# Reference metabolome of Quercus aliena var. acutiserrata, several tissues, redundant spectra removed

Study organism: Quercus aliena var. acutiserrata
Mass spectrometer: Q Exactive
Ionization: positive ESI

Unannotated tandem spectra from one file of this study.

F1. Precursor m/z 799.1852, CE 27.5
65.039  11, 91.055  100, 119.049  220, 147.044  999, 148.047  11, 163.039  15, 303.050  14

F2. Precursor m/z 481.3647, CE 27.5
55.055  7, 57.071  6, 67.055  14, 69.071  8, 81.070  16, 83.086  6, 95.086  11, 97.102  5, 109.101  12, 119.086  6, 123.117  6, 125.023  7, 149.023  5, 167.034  5, 199.060  7, 463.339  14, 481.365  999

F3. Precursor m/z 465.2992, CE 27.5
67.055  277, 79.055  271, 81.070  351, 93.070  357, 95.086  320, 105.070  502, 107.086  381, 119.086  542, 131.086  357, 133.101  337, 145.101  460, 157.101  269, 159.117  266, 173.132  402, 187.148  320, 201.163  310, 419.294  597, 465.297  999

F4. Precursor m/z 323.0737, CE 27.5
70.955  21, 83.088  21, 98.991  20, 121.017  25, 143.019  52, 161.030  82, 161.995  95, 173.029  34, 203.041  37, 233.050  25, 323.073  999

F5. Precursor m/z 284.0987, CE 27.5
85.029  16, 98.976  12, 110.035  15, 116.986  12, 119.019  26, 134.997  10, 135.030  25, 137.029  10, 152.057  999, 153.041  57, 177.009  37, 219.020  56, 243.018  17, 261.030  314, 262.031  22, 279.005  14

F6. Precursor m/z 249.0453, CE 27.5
101.009  314, 119.019  999, 131.019  91, 137.029  215, 143.019  130, 145.034  109, 157.035  25, 159.014  94, 161.029  420, 171.014  25, 173.029  39, 177.024  160, 189.024  223, 191.040  32, 201.024  39, 207.035  87, 219.035  50, 249.045  102

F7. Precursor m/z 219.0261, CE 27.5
121.017  347, 196.046  217, 219.026  999
